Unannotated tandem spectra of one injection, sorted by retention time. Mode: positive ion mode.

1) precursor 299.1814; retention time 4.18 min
large (>30%): m/z 299.181
small (<10%): m/z 173.941; 199.070; 212.965; 221.006; 223.170; 239.080; 239.247; 246.924; 253.182; 261.142; 272.740; 297.077

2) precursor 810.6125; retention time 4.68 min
large (>30%): m/z 184.071; 810.602
medium (10-30%): m/z 136.047; 269.063; 418.213; 426.872; 607.830; 633.149; 747.440; 777.498
small (<10%): m/z 172.094; 537.865; 571.236; 743.102

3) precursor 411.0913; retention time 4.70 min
large (>30%): m/z 411.091
medium (10-30%): m/z 80.948; 229.015; 277.725; 372.180
small (<10%): m/z 205.886; 239.159; 265.214; 329.176; 345.233; 347.211; 368.345; 370.921

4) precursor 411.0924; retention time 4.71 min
large (>30%): m/z 411.097
medium (10-30%): m/z 400.971
small (<10%): m/z 176.970; 267.072; 283.231; 291.144; 305.207; 314.690; 342.200; 343.328; 357.191; 371.169

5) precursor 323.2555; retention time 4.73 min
large (>30%): m/z 323.254
medium (10-30%): m/z 95.086; 170.956
small (<10%): m/z 137.093; 165.163; 262.872; 263.197; 277.074; 277.963; 283.262; 305.247

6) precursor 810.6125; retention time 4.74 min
large (>30%): m/z 184.072; 810.612
medium (10-30%): m/z 254.830; 337.182; 652.050; 807.362
small (<10%): m/z 186.081; 284.863; 513.244; 717.751; 730.130; 738.181; 806.577; 808.588

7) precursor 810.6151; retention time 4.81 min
large (>30%): m/z 184.072
small (<10%): m/z 185.074; 325.200; 404.144; 433.858; 491.290; 504.068; 520.983; 549.373; 615.044; 666.640; 710.601; 768.152; 808.702

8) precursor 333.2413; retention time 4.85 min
large (>30%): m/z 333.240
medium (10-30%): m/z 331.216; 331.307; 331.340
small (<10%): m/z 80.948; 96.998; 115.961; 131.088; 163.001; 186.955; 263.224; 274.944; 294.680; 331.260

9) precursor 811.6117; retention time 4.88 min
large (>30%): m/z 184.073; 811.601
medium (10-30%): m/z 185.075
small (<10%): m/z 186.077; 265.176; 315.188; 343.217; 470.874; 559.439; 613.335; 628.555; 655.268; 688.914; 740.060

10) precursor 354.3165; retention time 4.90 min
large (>30%): m/z 313.294; 331.301; 354.317
medium (10-30%): m/z 75.025; 77.007; 129.072; 131.086; 183.157; 315.022
small (<10%): m/z 95.014; 111.119; 121.066; 155.028; 288.945

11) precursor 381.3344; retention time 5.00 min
large (>30%): m/z 381.332
small (<10%): m/z 82.944; 134.999; 170.979; 195.124; 310.939; 319.222; 321.224; 334.242; 343.205; 377.214

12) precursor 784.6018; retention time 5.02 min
large (>30%): m/z 184.073
medium (10-30%): m/z 253.880; 332.303; 342.118; 343.219; 370.675; 439.897; 493.872; 752.317
small (<10%): m/z 181.059; 367.271; 415.917; 422.345; 488.198

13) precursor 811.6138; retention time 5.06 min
large (>30%): m/z 184.072
medium (10-30%): m/z 811.608
small (<10%): m/z 166.065; 185.065; 315.872; 323.239; 333.200; 577.335; 581.481; 659.224

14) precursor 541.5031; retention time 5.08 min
large (>30%): m/z 541.500
medium (10-30%): m/z 283.277; 538.306
small (<10%): m/z 77.009; 205.191; 251.274; 268.845; 289.217; 343.201; 365.087; 477.303; 482.302; 507.365; 539.289

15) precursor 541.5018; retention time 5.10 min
large (>30%): m/z 541.502
medium (10-30%): m/z 283.273; 511.769
small (<10%): m/z 107.048; 139.095; 188.926; 211.207; 235.910; 304.168; 332.304; 354.286; 519.190; 524.288; 524.724

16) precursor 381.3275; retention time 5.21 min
large (>30%): m/z 381.327
medium (10-30%): m/z 347.288
small (<10%): m/z 129.050; 213.013; 228.210; 238.916; 239.219; 262.888; 263.132; 316.144; 322.187; 359.337; 361.318; 363.320

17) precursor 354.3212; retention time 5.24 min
large (>30%): m/z 313.294; 331.305; 354.322
medium (10-30%): m/z 75.032; 99.061; 113.076; 117.070; 131.083; 135.080; 195.177; 208.175; 229.191; 296.281; 332.310

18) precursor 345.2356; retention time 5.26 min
large (>30%): m/z 345.238
small (<10%): m/z 105.993; 157.008; 158.985; 191.180; 261.011; 284.271; 329.267; 343.125

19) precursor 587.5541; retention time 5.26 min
large (>30%): m/z 587.549
medium (10-30%): m/z 299.051; 299.136; 585.358
small (<10%): m/z 154.036; 227.067; 286.124; 297.245; 299.105; 299.164; 374.800; 531.408; 550.289; 559.010

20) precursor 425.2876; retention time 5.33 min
large (>30%): m/z 425.285
small (<10%): m/z 80.949; 151.070; 186.950; 241.133; 271.892; 292.958; 294.895; 301.135; 324.320; 356.439; 365.254; 365.850; 387.293

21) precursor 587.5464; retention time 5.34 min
large (>30%): m/z 587.547
small (<10%): m/z 80.951; 141.037; 230.133; 239.238; 254.816; 257.129; 278.994; 387.284; 425.264; 426.781; 456.335; 503.582; 585.407

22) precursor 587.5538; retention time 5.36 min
large (>30%): m/z 587.551
small (<10%): m/z 123.038; 164.113; 177.085; 224.999; 306.256; 343.195; 362.232; 367.218; 386.683; 448.817; 529.123; 530.448; 534.310

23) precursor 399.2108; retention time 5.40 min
large (>30%): m/z 399.209
medium (10-30%): m/z 272.130; 300.143; 339.224; 378.200; 379.310
small (<10%): m/z 105.069; 115.962; 184.072; 309.132; 317.924; 336.997; 337.987; 378.007

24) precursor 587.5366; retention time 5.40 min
large (>30%): m/z 299.127; 313.266; 351.149; 449.697; 456.162; 566.388; 585.066; 585.295
medium (10-30%): m/z 344.228; 382.911; 460.755; 507.363; 549.272; 585.373

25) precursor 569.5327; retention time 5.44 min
large (>30%): m/z 569.532
small (<10%): m/z 203.842; 282.286; 310.302; 313.287; 317.244; 318.248; 328.337; 331.300; 551.529; 552.528; 553.506; 566.552; 567.911

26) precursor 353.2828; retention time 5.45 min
large (>30%): m/z 353.278
medium (10-30%): m/z 331.298
small (<10%): m/z 93.039; 109.098; 123.117; 158.992; 222.201; 273.103; 279.222; 305.254; 313.294; 332.305; 349.308; 351.273

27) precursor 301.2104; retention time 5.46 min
large (>30%): m/z 301.212
medium (10-30%): m/z 258.252
small (<10%): m/z 81.068; 91.067; 99.068; 119.086; 138.140; 236.868; 240.227; 257.250; 259.254; 276.251; 277.257; 299.185

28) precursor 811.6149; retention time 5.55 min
large (>30%): m/z 184.072
medium (10-30%): m/z 811.607
small (<10%): m/z 125.000; 185.076

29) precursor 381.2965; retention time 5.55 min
large (>30%): m/z 381.297
small (<10%): m/z 93.068; 95.016; 145.043; 151.067; 184.077; 195.075; 308.164; 337.195; 338.339; 369.442; 379.224

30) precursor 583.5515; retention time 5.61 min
large (>30%): m/z 583.552
medium (10-30%): m/z 342.276; 361.224; 381.288; 383.215; 581.416
small (<10%): m/z 331.271; 343.221; 345.202; 353.249; 477.335; 519.247; 523.334; 566.399

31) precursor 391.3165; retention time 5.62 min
large (>30%): m/z 391.321
medium (10-30%): m/z 329.180
small (<10%): m/z 80.948; 90.977; 233.895; 237.235; 262.902; 306.193; 335.871; 345.149; 347.268; 389.137; 389.218; 389.293

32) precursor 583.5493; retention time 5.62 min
large (>30%): m/z 583.547
medium (10-30%): m/z 82.928; 126.024; 196.866; 233.112; 281.127; 299.139; 315.226; 331.280; 386.910; 392.934; 527.474; 537.929; 558.021

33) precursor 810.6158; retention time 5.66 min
large (>30%): m/z 184.072
small (<10%): m/z 185.074

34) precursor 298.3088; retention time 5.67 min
large (>30%): m/z 298.310
small (<10%): m/z 130.092

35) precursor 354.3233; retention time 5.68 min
large (>30%): m/z 331.301; 332.304; 354.318
medium (10-30%): m/z 77.005; 101.041; 113.076; 117.072; 131.086; 295.279; 313.287
small (<10%): m/z 89.042; 99.063; 129.070; 314.295

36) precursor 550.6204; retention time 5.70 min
large (>30%): m/z 76.106; 176.982; 191.003; 194.157; 211.995; 223.863; 323.109; 349.234; 378.872; 391.211; 423.349; 470.291; 481.978; 515.401

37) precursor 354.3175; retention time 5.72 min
large (>30%): m/z 99.061; 117.071; 313.289; 331.300; 332.307; 354.313
medium (10-30%): m/z 87.024; 113.079; 129.074; 135.081; 145.965; 239.877; 349.312; 350.319

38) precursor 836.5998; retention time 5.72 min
large (>30%): m/z 184.073
medium (10-30%): m/z 649.516; 832.574; 833.587; 834.598
small (<10%): m/z 146.981; 163.013; 470.276; 524.372; 596.583; 650.520; 774.458; 774.505; 782.587

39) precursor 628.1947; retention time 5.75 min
large (>30%): m/z 223.061; 355.070; 356.069; 371.101; 372.100
medium (10-30%): m/z 207.028; 225.040; 267.001; 281.052; 285.008; 297.082; 299.058; 357.069; 373.098

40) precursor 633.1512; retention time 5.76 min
large (>30%): m/z 633.150
small (<10%): m/z 329.241; 355.071; 357.067; 359.070; 360.067; 371.106; 372.096; 373.104; 432.093; 447.123; 631.390; 631.458; 631.527

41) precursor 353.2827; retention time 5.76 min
large (>30%): m/z 87.030; 331.300
medium (10-30%): m/z 99.107; 125.130; 127.087; 129.071; 131.090; 167.107; 253.262; 295.255; 295.281; 306.193; 313.282; 329.907

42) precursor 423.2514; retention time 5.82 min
large (>30%): m/z 149.006; 173.007; 185.010; 189.002; 213.039; 321.153; 343.192; 359.211; 377.219; 395.225; 397.228; 400.244; 421.222; 421.330

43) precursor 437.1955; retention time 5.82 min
large (>30%): m/z 437.194
medium (10-30%): m/z 164.147
small (<10%): m/z 174.868; 177.075; 181.082; 206.095; 265.089; 289.199; 335.281; 349.185; 355.119; 412.184; 435.238; 435.291

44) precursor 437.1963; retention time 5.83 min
large (>30%): m/z 437.192
small (<10%): m/z 110.971; 162.953; 197.125; 198.987; 219.138; 242.745; 302.981; 347.249; 377.362; 381.164; 434.188; 434.332; 435.275

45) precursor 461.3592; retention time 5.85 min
large (>30%): m/z 461.361
medium (10-30%): m/z 180.875; 199.062; 208.884; 214.092; 215.067; 225.119; 403.340; 418.977; 443.188; 459.282
small (<10%): m/z 279.036; 361.070; 399.426

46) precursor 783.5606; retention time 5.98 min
large (>30%): m/z 184.072
medium (10-30%): m/z 185.073; 599.503
small (<10%): m/z 135.004; 146.983; 203.143; 438.186; 450.340; 474.664; 577.517; 600.513; 691.554; 723.487; 724.491

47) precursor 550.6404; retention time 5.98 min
large (>30%): m/z 130.108; 185.129; 296.325; 298.344; 300.368; 308.270; 317.216; 385.086; 451.373; 511.299; 515.439; 548.015; 549.000
medium (10-30%): m/z 490.779

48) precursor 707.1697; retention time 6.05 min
large (>30%): m/z 707.170
small (<10%): m/z 117.086; 162.129; 225.041; 267.993; 294.904; 345.983; 361.030; 372.104; 374.097; 429.077; 431.091; 445.145; 481.208

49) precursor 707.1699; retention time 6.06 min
large (>30%): m/z 707.170
small (<10%): m/z 266.998; 297.078; 299.066; 343.009; 357.072; 359.027; 371.098; 372.108; 373.099; 374.105; 431.083; 446.131; 498.055

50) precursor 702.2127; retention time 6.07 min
large (>30%): m/z 223.062; 299.063; 355.071; 356.068; 359.030; 371.100; 372.101; 429.088; 430.090; 445.123
medium (10-30%): m/z 341.019; 357.069; 373.080; 373.098

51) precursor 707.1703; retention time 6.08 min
large (>30%): m/z 707.171
small (<10%): m/z 223.063; 224.069; 266.997; 301.067; 341.014; 348.949; 357.066; 358.065; 372.101; 373.100; 431.076; 447.118; 644.022

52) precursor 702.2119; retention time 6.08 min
large (>30%): m/z 223.061; 281.049; 297.082; 355.070; 359.024; 371.098; 372.106; 429.089; 430.082; 445.119
medium (10-30%): m/z 299.066; 356.066; 357.064; 373.108

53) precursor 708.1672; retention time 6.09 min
large (>30%): m/z 708.169
small (<10%): m/z 80.946; 184.082; 223.066; 240.094; 284.820; 357.072; 373.095; 447.124; 458.688; 561.891; 645.015; 705.508; 706.314

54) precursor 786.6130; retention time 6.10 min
large (>30%): m/z 184.072; 786.606
medium (10-30%): m/z 782.564; 783.562; 784.584
small (<10%): m/z 86.095; 146.977; 185.071; 244.930; 559.527; 599.488; 600.504; 675.220; 724.489

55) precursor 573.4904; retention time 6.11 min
large (>30%): m/z 573.497
medium (10-30%): m/z 98.917; 109.099; 177.992; 186.797; 200.004; 255.034; 265.021; 456.359; 493.417; 526.954; 570.757; 571.337; 571.425

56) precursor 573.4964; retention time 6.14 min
large (>30%): m/z 573.499
medium (10-30%): m/z 485.222
small (<10%): m/z 169.087; 208.920; 237.106; 240.196; 334.052; 344.766; 387.237; 444.009; 475.949; 518.483; 532.965; 571.252

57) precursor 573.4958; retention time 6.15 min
large (>30%): m/z 573.498
medium (10-30%): m/z 170.066; 297.129; 342.779; 487.695; 490.987; 548.282
small (<10%): m/z 148.120; 197.998; 199.063; 269.208; 398.947; 452.875; 516.215

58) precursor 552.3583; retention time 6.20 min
large (>30%): m/z 550.629
small (<10%): m/z 229.088; 282.272; 286.003; 295.272; 417.767; 435.223; 437.262; 486.679; 495.383; 497.398; 511.331; 544.982; 549.339

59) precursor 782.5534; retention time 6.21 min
large (>30%): m/z 184.072
medium (10-30%): m/z 723.494
small (<10%): m/z 146.982; 383.018; 467.144; 560.519; 577.522; 578.516; 599.506; 617.847; 641.603; 724.496; 779.528; 779.603

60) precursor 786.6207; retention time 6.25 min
large (>30%): m/z 184.072
medium (10-30%): m/z 146.980; 185.071; 782.570; 783.567; 784.577
small (<10%): m/z 101.033; 101.056; 188.964; 550.656; 559.514; 621.491; 783.183; 785.049

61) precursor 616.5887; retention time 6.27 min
large (>30%): m/z 107.964; 318.204; 329.219; 540.003; 558.022; 588.012; 616.593
medium (10-30%): m/z 120.951; 227.908; 335.197; 413.974; 445.053; 476.003; 477.982

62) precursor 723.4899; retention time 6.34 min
large (>30%): m/z 685.438; 686.437
medium (10-30%): m/z 495.263; 551.331; 607.391; 663.458
small (<10%): m/z 422.883; 494.854; 519.496; 552.331; 608.399; 663.513; 664.445; 684.958

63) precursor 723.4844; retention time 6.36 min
large (>30%): m/z 685.440
medium (10-30%): m/z 663.454; 686.440
small (<10%): m/z 326.779; 439.197; 495.267; 551.332; 552.330; 553.329; 607.394; 608.381; 664.448; 665.459; 687.447

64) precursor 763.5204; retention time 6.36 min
large (>30%): m/z 184.073
medium (10-30%): m/z 760.587; 761.586
small (<10%): m/z 101.071; 185.073; 186.075; 339.299; 391.798; 415.129

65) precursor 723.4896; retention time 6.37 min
large (>30%): m/z 685.436
medium (10-30%): m/z 663.449; 664.455; 686.435
small (<10%): m/z 495.274; 496.267; 551.324; 552.331; 607.398; 608.396; 665.466; 687.434

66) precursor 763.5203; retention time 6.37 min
large (>30%): m/z 184.072; 760.587
medium (10-30%): m/z 761.588
small (<10%): m/z 101.071; 124.991; 185.073; 573.991; 760.512; 761.847

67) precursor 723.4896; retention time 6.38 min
large (>30%): m/z 685.436; 686.440
medium (10-30%): m/z 607.391; 663.454; 664.460
small (<10%): m/z 439.202; 495.262; 496.273; 551.325; 608.387; 663.373; 665.467; 685.296; 687.442

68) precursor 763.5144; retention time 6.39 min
large (>30%): m/z 101.070; 184.071; 760.589
medium (10-30%): m/z 761.591
small (<10%): m/z 124.997; 185.075; 186.076; 276.809; 293.990; 551.326; 617.004; 728.655; 760.478; 763.522

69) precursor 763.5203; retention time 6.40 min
large (>30%): m/z 184.072; 760.591; 761.589
medium (10-30%): m/z 101.070
small (<10%): m/z 77.900; 102.077; 185.074; 422.308; 423.877; 431.013; 450.362; 457.913; 745.404; 759.468

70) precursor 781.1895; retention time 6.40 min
large (>30%): m/z 184.072; 781.197
medium (10-30%): m/z 124.083; 146.983; 185.073; 191.173; 300.064; 321.038; 354.861; 358.066; 372.101; 374.093; 625.438; 724.484

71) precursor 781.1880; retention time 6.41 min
large (>30%): m/z 781.189
medium (10-30%): m/z 184.072
small (<10%): m/z 282.049; 299.057; 355.069; 357.066; 371.097; 372.104; 373.100; 430.090; 445.123; 520.143; 599.514; 723.496

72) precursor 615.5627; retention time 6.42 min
large (>30%): m/z 114.069; 146.945; 158.966; 205.007; 208.889; 274.932; 331.955; 342.777; 404.704; 407.147; 446.762; 489.729; 569.247; 613.420

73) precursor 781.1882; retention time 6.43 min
large (>30%): m/z 781.190
medium (10-30%): m/z 184.073
small (<10%): m/z 266.998; 299.065; 355.067; 356.075; 357.071; 371.095; 372.102; 373.090; 430.090; 445.120; 446.124; 723.505

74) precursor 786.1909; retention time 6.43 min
large (>30%): m/z 184.073; 782.188; 783.188; 784.195
medium (10-30%): m/z 124.085; 782.565; 784.572
small (<10%): m/z 119.866; 495.263; 503.130; 663.458; 783.008; 783.102; 783.570

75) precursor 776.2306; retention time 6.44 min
large (>30%): m/z 223.064; 266.994; 299.060; 355.070; 359.026; 371.103; 372.099; 373.102; 429.092; 445.121
medium (10-30%): m/z 285.008; 297.091; 356.071; 446.136

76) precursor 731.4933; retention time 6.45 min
large (>30%): m/z 686.446; 687.443; 688.444
medium (10-30%): m/z 166.919; 184.073; 205.034; 303.899; 469.374; 476.783; 543.667; 589.554; 628.011; 727.527; 729.655

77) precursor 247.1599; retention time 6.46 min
large (>30%): m/z 124.085
medium (10-30%): m/z 125.090
small (<10%): m/z 80.932; 148.088; 170.967; 182.964; 204.860; 206.138; 207.135; 222.858

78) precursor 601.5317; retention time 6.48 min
large (>30%): m/z 483.375; 601.532
medium (10-30%): m/z 80.949; 98.920; 140.900; 191.902; 194.994; 368.768; 375.113; 418.853; 419.006; 433.949; 445.091; 565.158

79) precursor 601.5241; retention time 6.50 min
large (>30%): m/z 601.526
medium (10-30%): m/z 87.044; 168.063; 175.007; 262.258; 266.222; 483.718; 598.336; 599.481
small (<10%): m/z 144.007; 198.859; 229.001; 250.115; 553.444

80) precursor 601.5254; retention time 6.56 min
large (>30%): m/z 601.525
medium (10-30%): m/z 333.844; 371.163; 480.794; 570.631; 581.392; 586.741; 598.862; 599.526
small (<10%): m/z 190.910; 226.940; 256.822; 431.119; 558.494

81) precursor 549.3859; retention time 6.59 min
large (>30%): m/z 96.921; 129.942; 137.100; 165.125; 191.899; 266.984; 312.947; 337.056; 344.052; 351.767; 376.825; 382.744; 385.057; 417.686

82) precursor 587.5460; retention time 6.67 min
large (>30%): m/z 587.548
medium (10-30%): m/z 133.985; 216.919; 281.850; 299.137; 407.818; 419.943; 450.346
small (<10%): m/z 284.817; 319.231; 357.132; 409.787; 433.292; 455.994

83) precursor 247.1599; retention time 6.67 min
large (>30%): m/z 124.086
medium (10-30%): m/z 125.084; 148.085
small (<10%): m/z 80.946; 99.095; 119.958; 126.059; 162.964; 165.112; 166.119; 189.113; 247.157

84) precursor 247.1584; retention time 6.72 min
large (>30%): m/z 124.086
medium (10-30%): m/z 189.114; 206.142
small (<10%): m/z 82.949; 107.871; 125.091; 148.084; 190.110; 194.870; 221.913; 223.978

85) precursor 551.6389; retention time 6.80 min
large (>30%): m/z 551.633
medium (10-30%): m/z 176.044; 298.346; 488.687
small (<10%): m/z 223.882; 269.076; 283.086; 324.170; 365.025; 395.277; 457.908; 511.009; 548.203; 549.258

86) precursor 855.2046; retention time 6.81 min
large (>30%): m/z 855.213
medium (10-30%): m/z 341.015; 355.068; 371.109
small (<10%): m/z 149.038; 225.045; 255.143; 356.070; 373.104; 384.974; 429.089; 446.123; 524.692; 541.003

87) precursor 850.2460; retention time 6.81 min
large (>30%): m/z 223.061; 355.067; 371.101
medium (10-30%): m/z 281.050; 297.088; 299.061; 300.066; 356.068; 357.076; 372.738; 374.105; 397.872; 429.087; 503.309

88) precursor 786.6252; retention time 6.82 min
large (>30%): m/z 184.073
medium (10-30%): m/z 664.480; 782.585; 783.595
small (<10%): m/z 98.920; 246.896; 256.802; 259.046; 394.717; 591.021; 740.003; 755.587; 783.193; 784.132

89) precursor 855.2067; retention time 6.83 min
large (>30%): m/z 855.208
medium (10-30%): m/z 356.067
small (<10%): m/z 225.059; 285.008; 355.062; 356.035; 357.070; 361.029; 371.097; 372.097; 373.079; 429.095; 796.870; 853.565

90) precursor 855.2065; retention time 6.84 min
large (>30%): m/z 855.207
medium (10-30%): m/z 355.067; 357.067; 371.097
small (<10%): m/z 300.060; 356.065; 372.097; 373.096; 431.087; 445.126; 446.114; 447.124; 448.123; 853.479

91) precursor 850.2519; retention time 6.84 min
large (>30%): m/z 223.063; 299.059; 341.021; 355.072; 356.068; 357.073; 358.064; 371.098; 372.096; 373.101; 429.086; 445.126; 446.131; 850.262

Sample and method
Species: Homo sapiens
Mass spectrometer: maXis
Preparation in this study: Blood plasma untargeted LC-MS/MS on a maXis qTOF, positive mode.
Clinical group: after antibiotics
Material: blood plasma
Method: LC-MS/MS positive mode maXis
Time: 480 min after dosing
Treatment: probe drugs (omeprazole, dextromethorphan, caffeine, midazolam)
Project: INN - Drug Metabolism Blood
